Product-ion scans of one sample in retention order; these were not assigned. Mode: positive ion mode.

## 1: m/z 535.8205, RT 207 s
89.0586	100
133.0844	92
134.0899	16
166.0854	19
177.1117	45
188.1006	11
193.0473	49
221.1348	22
230.1522	11
232.1307	30
254.1377	14
265.1609	15
298.1660	17
524.8217	15
525.8387	13
527.3080	71
527.8100	41
533.3350	14

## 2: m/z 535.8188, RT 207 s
89.0576	99
102.0680	14
133.0851	90
166.0884	33
177.1114	65
188.0995	27
193.0511	43
210.1149	33
221.1370	23
232.1308	25
276.1572	15
298.1698	22
524.8307	37
525.3319	34
527.3043	100
527.8047	47
528.8075	13
535.8206	59

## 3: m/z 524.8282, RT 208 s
80.0553	11
87.0419	12
89.0592	88
117.0907	13
124.0801	11
131.0678	11
133.0839	100
134.0879	13
144.0753	19
166.0888	14
177.1094	64
188.1035	15
221.1360	49
232.1306	16
243.1505	19
254.1372	11
265.1633	25
523.2789	59

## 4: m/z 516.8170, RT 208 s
80.0526	8
87.0408	6
89.0589	84
90.0625	8
91.0729	6
124.0780	8
131.0686	7
133.0841	100
134.0897	5
155.0970	22
168.1035	5
177.1102	40
193.0490	5
199.1237	10
221.1373	24
265.1643	8
309.1930	6
516.8118	9

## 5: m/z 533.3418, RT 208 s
89.0578	83
133.0842	100
144.0745	28
166.0879	19
177.1100	81
188.1005	28
193.0498	28
210.1131	19
221.1376	19
232.1258	47
254.1458	28
274.1831	19
516.3250	22
519.2505	24
524.8190	22
525.3391	34
527.3041	87
527.8096	55

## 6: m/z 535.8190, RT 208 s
89.0586	91
133.0842	100
134.0878	15
144.0744	29
166.0901	28
177.1109	46
193.0437	23
210.1138	28
221.1384	19
232.1269	20
254.1408	19
276.1548	34
483.2729	13
519.2443	13
525.3331	32
527.3068	60
527.8109	13
535.8135	65

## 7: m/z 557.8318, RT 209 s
87.0422	11
89.0581	87
102.0680	15
124.0786	11
133.0840	100
166.0899	12
177.1100	68
210.1157	34
232.1241	10
254.1393	20
276.1576	26
309.1861	13
525.3431	10
546.8409	41
547.3416	49
549.3213	30
549.8167	38
557.8322	45

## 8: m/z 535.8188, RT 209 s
80.0531	11
87.0422	10
89.0590	84
102.0669	15
133.0851	100
155.0987	19
166.0872	12
177.1104	47
188.1031	11
193.0475	13
199.1212	14
210.1173	12
221.1363	30
243.1474	16
265.1679	9
527.3087	13
527.8137	16
535.8179	14

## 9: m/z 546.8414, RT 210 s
89.0583	100
133.0845	100
134.0897	9
144.0746	17
155.0960	14
166.0897	26
177.1101	75
188.1004	29
199.1232	19
221.1371	37
232.1286	20
243.1511	9
254.1405	11
265.1677	20
287.1793	10
538.3238	13
545.2852	28
546.8391	11

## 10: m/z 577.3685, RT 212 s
89.0593	100
133.0838	53
144.0783	17
168.1053	6
177.1114	34
193.0415	14
210.1148	18
221.1389	9
254.1397	7
265.1613	9
283.1711	6
563.2664	12
568.8528	45
569.3570	17
569.8599	10
571.3344	39
571.8286	21
577.3728	12

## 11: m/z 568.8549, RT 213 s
87.0403	17
89.0595	87
133.0842	100
144.0770	9
155.0973	20
166.0907	29
175.1005	12
177.1110	46
178.1143	10
188.1039	15
210.1175	17
219.1183	9
221.1376	27
232.1287	24
265.1686	19
295.6914	11
353.2240	10
567.2923	22

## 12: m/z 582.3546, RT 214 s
87.0426	25
89.0584	93
124.0806	9
131.0696	9
133.0853	100
146.0882	10
155.0980	20
175.0935	11
177.1100	83
199.1249	42
221.1373	42
243.1500	42
265.1635	28
309.1852	9
571.3303	13
571.8364	22
579.8503	23
580.3461	11

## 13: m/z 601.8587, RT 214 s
89.0583	52
133.0838	52
144.0752	15
177.1116	56
188.1028	11
210.1106	11
221.1355	25
232.1257	13
254.1456	16
590.8667	33
591.3759	17
591.8641	9
593.3492	23
593.8475	20
594.3433	15
599.3812	31
599.8774	18
601.8610	100

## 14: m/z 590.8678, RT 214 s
89.0589	71
102.0665	6
115.0728	6
116.9050	7
131.0688	6
133.0851	100
144.0752	20
155.1001	14
161.1147	6
166.0882	18
177.1097	32
188.1053	8
199.1209	7
221.1359	24
232.1245	22
243.1466	11
582.3508	7
589.3151	15

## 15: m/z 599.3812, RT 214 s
89.0578	72
124.0799	20
133.0847	100
144.0745	26
166.0867	16
175.1002	13
177.1094	41
221.1404	24
232.1297	13
254.1385	17
287.1438	15
295.6838	14
298.1671	19
590.8719	40
591.3708	49
593.3445	71
593.8476	34
599.3834	23

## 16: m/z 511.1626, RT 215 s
89.0579	4
175.0412	17
176.0466	6
185.0667	3
193.0508	8
247.0628	5
249.0804	6
257.3034	3
275.0578	46
276.0661	5
284.0702	4
292.9793	3
293.0678	100
294.0714	18
311.0805	21
430.8838	3
511.1638	51

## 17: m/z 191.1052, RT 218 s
91.0567	2
107.0492	2
115.0528	8
116.0550	2
117.0687	49
118.0746	6
143.0679	2
144.9583	2
145.0475	2
145.0997	55
146.1066	8
148.9754	2
163.0753	39
191.1054	100

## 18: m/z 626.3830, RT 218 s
89.0577	12
133.0848	19
177.1105	8
199.1207	4
221.1410	6
245.9338	8
246.9218	3
265.1646	7
267.9429	5
287.9458	5
394.9701	3
478.9925	4
541.0067	9
542.0079	3
622.0330	8
623.0330	100
623.8699	4
624.0315	31

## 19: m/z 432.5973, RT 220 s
80.0521	13
87.0419	21
89.0591	49
102.0668	57
124.0814	42
126.0935	11
133.0846	100
155.1019	18
156.0986	10
166.0841	11
168.1041	21
177.1087	31
199.1274	26
221.1230	10
221.1384	13
243.1454	8
291.1575	10
353.2210	9

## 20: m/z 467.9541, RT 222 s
89.0582	100
124.0771	19
133.0846	81
144.0781	29
146.0914	26
155.0969	46
166.0900	39
168.1095	13
177.1115	46
188.1019	39
221.1394	17
232.1290	10
233.0693	9
254.1402	15
309.1919	12
393.2081	13
394.7174	12
459.9259	14

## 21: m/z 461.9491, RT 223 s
80.0535	26
89.0584	100
90.0619	6
102.0671	26
111.0731	14
117.0931	7
124.0801	30
133.0838	73
142.0918	7
146.0933	24
155.0983	49
177.1114	69
178.1156	8
195.0936	6
199.1257	13
221.0971	6
221.1345	14
415.2517	7

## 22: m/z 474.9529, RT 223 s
89.0587	71
117.0927	18
124.0774	21
131.0632	12
133.0856	100
134.0890	11
144.0749	17
146.0936	11
155.0982	43
166.0872	13
177.1084	47
178.1162	11
179.1239	10
199.1234	11
210.1149	13
221.1366	38
254.1424	15
291.1724	11

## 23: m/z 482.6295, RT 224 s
89.0584	100
124.0813	30
133.0822	61
144.0767	17
146.0891	14
155.0960	16
166.0891	18
175.0968	11
177.1103	26
188.1040	30
199.1227	14
221.1387	14
232.1262	9
236.1271	12
243.1472	13
254.1439	10
265.1600	9
415.2658	9

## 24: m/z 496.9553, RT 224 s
89.0577	88
133.0844	100
144.0767	53
166.0878	56
177.1089	53
188.1026	95
210.1132	30
254.1377	21
276.1544	29
301.8432	19
396.3227	81
397.3227	21
414.3357	98
415.3358	74
416.3472	20
491.2758	21
494.2922	68
495.2993	37

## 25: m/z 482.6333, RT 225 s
80.0542	21
89.0585	100
102.0676	13
103.0399	10
124.0778	23
133.0848	69
139.0507	11
144.0750	21
145.0195	10
155.0951	20
168.1112	8
173.0750	8
177.1115	52
178.1095	13
199.1288	10
221.1362	22
403.2072	12
440.0464	9

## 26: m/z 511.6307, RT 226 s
89.0586	96
117.0888	27
133.0830	100
134.0890	16
166.0903	46
177.1110	46
188.1059	30
199.1241	34
210.1063	14
221.1312	22
232.1284	23
254.1413	38
257.8145	18
265.1406	42
298.1685	18
505.9707	16
506.2135	13
507.3246	13

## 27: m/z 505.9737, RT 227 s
80.0532	17
87.0431	11
89.0583	89
102.0675	43
124.0789	35
131.0653	11
133.0850	100
144.0769	11
146.0930	22
155.0977	65
164.1028	9
166.0911	20
168.1045	14
177.1109	55
199.1247	17
221.1370	26
469.2567	12
504.2716	24

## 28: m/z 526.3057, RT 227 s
87.0413	13
89.0584	100
102.0673	19
133.0863	66
144.0787	26
155.0964	18
166.0892	34
175.0958	12
177.1114	68
188.1009	42
199.1238	18
210.1160	32
221.1358	26
232.1256	27
265.1456	20
276.1510	24
287.1433	12
308.1728	11

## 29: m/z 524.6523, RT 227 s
89.0581	100
102.0680	18
124.0809	33
131.0675	26
133.0832	70
134.0898	23
144.0739	17
166.0898	46
177.1144	32
188.1018	38
191.8239	15
199.1261	46
201.1653	13
221.1379	13
232.1270	16
241.1335	19
441.2467	19
520.6327	15

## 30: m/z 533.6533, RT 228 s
80.0536	21
89.0577	100
124.0746	18
133.0837	44
144.0761	32
146.0892	21
167.0855	13
177.1114	42
188.1021	29
196.0823	16
199.1229	20
210.1095	20
217.1101	23
232.1339	14
276.1511	16
285.1066	14
293.1686	15
294.8426	21

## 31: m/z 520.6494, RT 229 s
87.0415	7
89.0584	62
102.0653	16
124.0773	17
133.0847	68
155.0973	26
159.0751	7
166.0897	7
177.1110	42
188.1032	7
199.1250	17
221.1394	18
309.1857	7
452.2600	8
482.2704	26
500.2776	19
501.2855	7
518.2906	100

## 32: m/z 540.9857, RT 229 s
80.0536	14
87.0458	17
89.0582	100
102.0652	43
124.0770	15
133.0856	84
144.0750	25
146.0941	14
166.0893	12
177.1095	72
199.1285	18
210.1117	41
215.1214	15
221.1232	14
243.1520	27
265.1616	13
298.1704	17
523.2703	14

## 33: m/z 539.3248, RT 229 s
89.0584	54
102.0663	20
124.0773	9
133.0856	100
166.0894	13
177.1103	69
188.1004	24
193.1171	9
199.1209	9
221.1385	53
232.1280	20
254.1445	12
287.1689	11
375.1979	10
481.2599	12
498.2779	8
512.2717	8
537.3385	9

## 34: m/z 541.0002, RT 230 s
89.0592	81
102.0694	15
133.0838	100
134.0862	11
144.0731	13
146.0922	26
155.0968	14
166.0910	17
168.1049	11
177.1102	63
188.1018	37
199.1266	13
210.1131	14
221.1400	51
232.1288	28
257.8189	12
287.1647	11
353.2093	12

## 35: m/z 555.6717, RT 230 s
89.0595	84
124.0784	18
133.0845	100
134.0792	12
144.0740	12
166.0906	14
177.1080	77
188.1035	53
199.1261	28
210.1186	15
221.1354	50
232.1272	18
233.0639	14
243.1542	26
265.1523	17
309.1863	19
353.2167	15
550.0118	16

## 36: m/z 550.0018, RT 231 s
89.0587	99
90.0642	9
102.0674	20
124.0834	11
133.0855	100
146.0941	26
155.0958	61
164.1089	8
168.1108	12
173.0715	7
177.1074	73
188.1004	9
200.1915	8
210.1060	10
221.1364	21
243.1488	19
254.1415	7
265.1668	13

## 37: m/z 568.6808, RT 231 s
89.0582	48
90.0615	19
102.0662	18
133.0845	100
134.0876	15
155.0998	10
166.0783	10
175.0978	11
177.1102	30
192.0965	10
210.1256	11
221.1395	10
243.1522	17
322.0609	10
347.1737	10
515.2881	13
563.6788	16
565.3187	15

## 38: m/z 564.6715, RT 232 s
82.0166	13
87.0424	23
89.0576	81
102.0662	20
124.0788	41
133.0857	88
134.0894	26
153.0892	11
155.0978	67
166.0893	17
177.1111	100
188.1040	45
219.1172	13
221.1386	48
234.1492	14
243.1579	16
265.1595	22
353.2253	15

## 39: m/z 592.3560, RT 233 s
87.0449	19
89.0583	76
102.0658	30
123.0628	12
124.0810	16
133.0832	100
146.0917	23
177.1113	13
195.1305	16
199.1322	16
210.1135	30
221.1353	19
232.1271	23
257.8129	11
293.8424	11
318.2021	16
343.1611	13
345.1702	18

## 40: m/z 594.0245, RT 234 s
87.0425	11
89.0612	71
102.0665	20
124.0782	44
133.0842	100
146.0921	19
166.0899	11
175.0984	13
177.1068	16
221.1320	20
225.1902	12
263.1361	12
265.1680	12
283.1686	11
371.2204	10
500.1977	10
504.9782	10
579.6875	13

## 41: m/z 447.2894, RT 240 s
89.0592	10
128.0653	7
154.9978	9
222.9731	7
245.1256	9
271.1365	7
296.2571	9
340.1906	7
411.2589	7
428.1721	8
428.3133	97
429.3187	42
430.3176	13
430.3926	11
444.2773	9
445.2203	23
445.3052	8
447.2918	100

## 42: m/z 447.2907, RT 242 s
118.0725	3
118.0936	3
128.0702	3
156.1038	4
160.0427	3
214.1046	4
225.0771	3
251.0595	3
254.1073	3
271.2025	3
301.1034	3
301.9473	3
321.6776	3
337.7688	3
354.0255	3
428.3150	26
429.3218	5
447.2917	100

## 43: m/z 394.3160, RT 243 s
86.0957	8
167.0931	11
197.0564	7
206.1856	7
208.0907	10
208.8804	9
208.9638	8
219.0358	9
238.1384	9
251.9577	7
290.0039	6
305.1487	9
350.9374	10
371.9695	8
377.2356	10
379.2837	19
392.2999	7
394.3112	100

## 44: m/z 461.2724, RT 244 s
93.0733	8
99.9873	6
115.0756	6
138.0890	7
161.0176	5
182.0511	8
188.1009	6
239.0350	7
275.1525	7
322.1215	9
389.2501	35
417.1202	6
418.9955	7
430.0224	9
451.1685	6
459.1121	8
459.1700	6
461.2718	100

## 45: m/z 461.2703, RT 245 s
81.0599	8
124.0781	8
145.1034	9
186.1221	7
214.1021	7
265.1264	8
311.3011	9
312.1653	7
339.2217	10
342.2439	12
361.1754	7
367.1573	9
385.1380	11
389.2510	50
390.2586	17
440.3417	8
447.0337	8
461.2705	100

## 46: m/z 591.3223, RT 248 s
124.0778	14
133.0835	12
159.1151	11
221.1356	21
232.1270	11
243.1523	11
271.1419	13
299.1396	27
313.0799	11
385.1181	11
406.2112	14
464.2106	27
465.2292	17
466.2351	100
467.2322	17
546.7546	14
588.2748	12
589.3065	44

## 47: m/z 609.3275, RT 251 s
148.0721	18
166.0847	33
168.0999	19
291.1586	17
293.1883	23
299.1323	24
302.1580	30
346.1942	18
347.1927	16
349.2118	21
464.2215	25
465.2221	28
466.2241	30
484.2251	15
588.3156	17
589.2975	100
607.3173	33
609.3331	70

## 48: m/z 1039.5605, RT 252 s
171.1168	4
466.2676	19
484.2878	15
485.2881	6
502.2939	100
503.2947	16
504.3012	5

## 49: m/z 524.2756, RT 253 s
103.1236	8
119.0807	9
133.0853	10
193.0547	9
197.0063	7
221.1322	8
247.0293	8
269.9883	9
316.1845	8
327.2263	6
348.7399	8
363.1462	10
371.6766	8
410.2972	7
427.1217	7
462.2874	16
506.2586	12
524.2797	100

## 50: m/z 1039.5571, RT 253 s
171.1179	4
466.2787	11
484.2823	15
485.2856	5
502.2943	100
502.3717	3
503.2979	23
504.3062	7

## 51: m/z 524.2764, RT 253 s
133.0874	9
143.1056	11
153.0938	12
177.1120	22
215.1321	9
229.9399	8
245.9148	9
262.1559	8
298.1598	14
361.1511	8
427.1058	10
433.0414	11
446.9802	9
463.2878	16
480.1548	13
522.1765	8
522.3748	9
524.2735	100

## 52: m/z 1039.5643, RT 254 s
171.1127	4
189.1302	3
466.2806	11
467.2761	12
484.2858	20
485.2905	7
502.2948	100
503.2933	30
504.3123	6
540.2546	3

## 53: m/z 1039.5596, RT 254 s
466.2746	8
467.2719	6
484.2856	13
485.2866	7
502.2935	100
503.3026	23
504.3022	7

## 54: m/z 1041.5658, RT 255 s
466.2721	14
467.2962	4
484.2794	6
485.2896	4
502.2120	3
502.2959	100
503.2999	34
504.3067	6

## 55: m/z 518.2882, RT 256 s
91.0530	2
129.0697	2
131.0820	2
171.1148	13
172.1166	5
189.1257	5
191.0683	2
262.1611	4
266.1534	2
280.1654	11
281.1720	3
284.1612	3
300.1940	3
482.2693	3
500.2736	11
500.3252	2
501.2960	3
518.2900	100

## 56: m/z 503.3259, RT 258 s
129.0690	5
131.0839	12
143.0844	5
171.1155	46
172.1187	7
191.0697	3
233.1160	5
262.1587	9
466.2737	100
467.2768	30
468.2809	5
484.2841	57
485.2863	17
486.2897	4

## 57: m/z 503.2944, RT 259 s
129.0686	5
131.0843	13
143.0844	5
171.1156	49
172.1186	6
191.0709	3
233.1166	7
262.1580	9
466.2738	100
467.2774	32
468.2811	6
484.2849	55
485.2872	19
503.2982	59

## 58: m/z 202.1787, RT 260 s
81.0344	3
86.0924	2
105.0369	3
157.1826	2
161.1995	2
174.1863	22
175.1845	7
184.1653	10
185.1704	2
202.1782	100

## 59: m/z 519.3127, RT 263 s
131.0843	60
171.1156	100
173.1238	13
219.1426	13
233.1179	16
250.1426	13
262.1615	22
280.1678	70
445.8043	14
447.2907	46
448.2838	16
449.3032	13
464.2661	23
483.2761	15
485.5790	13
500.2007	13
500.2765	52
501.2814	19

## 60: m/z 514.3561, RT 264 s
130.0800	39
131.0717	100
137.0987	16
143.0839	18
165.0662	14
167.0835	20
171.1104	73
189.1245	23
195.1215	15
202.1198	15
233.1090	25
247.1468	31
280.1671	33
284.1747	16
295.0392	14
497.3258	38
499.3407	15
500.2843	18

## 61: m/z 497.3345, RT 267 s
115.0531	7
116.0709	6
119.0824	9
131.0789	10
171.1138	17
191.0694	88
192.0706	12
205.0903	7
232.1303	8
233.1149	100
250.1592	9
262.1610	10
300.2054	6
314.1668	5
466.2706	22
482.2687	42
483.2916	7
484.2905	7

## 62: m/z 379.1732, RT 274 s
93.0674	11
101.0981	14
159.1193	10
164.0739	11
177.1148	13
181.1623	15
207.1396	11
238.1536	14
239.1591	15
259.1343	12
302.1598	11
319.1584	30
321.1649	14
377.0067	12
377.1727	10
377.2295	15
377.2679	35
379.1750	100

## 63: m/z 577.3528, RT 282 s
187.9961	7
232.1415	7
236.1005	11
263.2039	9
283.1982	7
315.1417	9
429.2018	13
436.2590	9
463.2014	10
480.3912	7
505.3385	45
506.3162	12
523.2705	8
524.2463	8
533.0310	9
572.9374	8
575.3630	9
577.3551	100

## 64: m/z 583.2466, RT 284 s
196.0983	3
208.0118	3
209.1073	5
224.0950	3
238.1071	3
240.1203	4
269.1280	5
273.1294	3
286.1236	3
297.1200	44
298.1300	12
299.1044	3
299.1368	14
330.1779	4
342.1571	3
452.2273	4
581.2706	4
583.2549	100

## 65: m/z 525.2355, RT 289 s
89.0570	9
125.0983	12
167.0756	9
173.1331	8
249.1776	10
251.2497	9
264.1667	12
338.1678	12
353.2325	9
355.1362	12
396.2631	10
405.1861	16
430.1772	9
478.8331	9
486.9798	8
517.2823	10
523.2963	12
525.2289	100

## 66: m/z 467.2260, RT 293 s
123.0787	11
138.8533	7
145.0979	6
147.1148	21
149.0958	7
277.1436	7
284.1182	6
287.1650	16
294.1253	6
347.1839	20
349.1725	7
349.2019	9
387.2011	14
408.2050	8
409.1807	18
427.1597	10
464.2189	7
467.2279	100

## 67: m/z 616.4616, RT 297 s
212.9131	40
232.9170	36
243.9343	44
245.9377	65
247.9287	39
248.9162	41
267.9447	45
269.9387	84
289.9383	37
311.9474	62
393.9698	64
413.9690	79
457.9775	39
475.9911	41
477.9908	71
540.0070	100
599.4172	43
616.4669	68

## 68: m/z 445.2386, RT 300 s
97.0663	8
125.0822	7
147.1216	8
175.1122	9
199.1679	6
211.8471	8
246.2334	9
261.0576	7
325.2153	11
343.1589	6
353.1621	7
386.7959	8
390.2216	6
391.1523	8
399.2421	9
400.2278	7
407.2286	9
445.2380	100

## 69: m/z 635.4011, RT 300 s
111.0419	8
160.1194	8
184.0652	8
191.1104	9
201.1316	9
235.1165	7
237.1044	7
239.0293	7
297.0815	10
321.1425	21
339.1009	8
339.1660	14
484.5412	13
563.3746	33
564.3793	23
633.3215	14
633.3668	8
635.3981	100

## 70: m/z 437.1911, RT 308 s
167.0791	46
175.0166	51
185.0246	51
191.1868	46
228.9991	52
242.9862	49
251.1420	51
272.9485	48
301.7694	48
351.0407	46
358.2291	65
391.1492	65
396.0457	63
412.1191	100
414.1581	57
416.2624	70
430.1328	95
431.1341	59

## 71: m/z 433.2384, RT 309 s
107.0839	6
119.0839	100
120.0907	9
129.0531	16
133.0642	8
135.0795	36
136.0843	8
145.0999	5
147.0605	8
281.1341	7
351.1335	5
387.1576	9
391.1462	5
405.1601	16
407.1668	5
415.2104	28
416.2163	10
423.1842	6

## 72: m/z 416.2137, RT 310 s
119.0841	100
120.0871	12
135.0798	17
416.2125	3

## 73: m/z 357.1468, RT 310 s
91.0535	6
121.0983	9
125.0957	8
135.1061	6
187.9146	5
223.0187	7
235.1675	7
247.1454	8
253.1639	6
257.1363	8
295.0924	8
304.0376	6
314.1858	14
331.1895	4
355.2278	6
355.3084	6
357.1454	100

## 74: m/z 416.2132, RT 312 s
91.0498	4
107.0837	3
119.0839	100
120.0877	18
135.0775	15
412.2032	3

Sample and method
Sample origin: Homo sapiens
Acquired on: maXis
Study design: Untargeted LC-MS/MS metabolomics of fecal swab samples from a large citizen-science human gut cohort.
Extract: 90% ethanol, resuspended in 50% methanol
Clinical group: unhealthy (not otherwise specified)
Material: feces
Title: AmericanGut3K dataset
MassIVE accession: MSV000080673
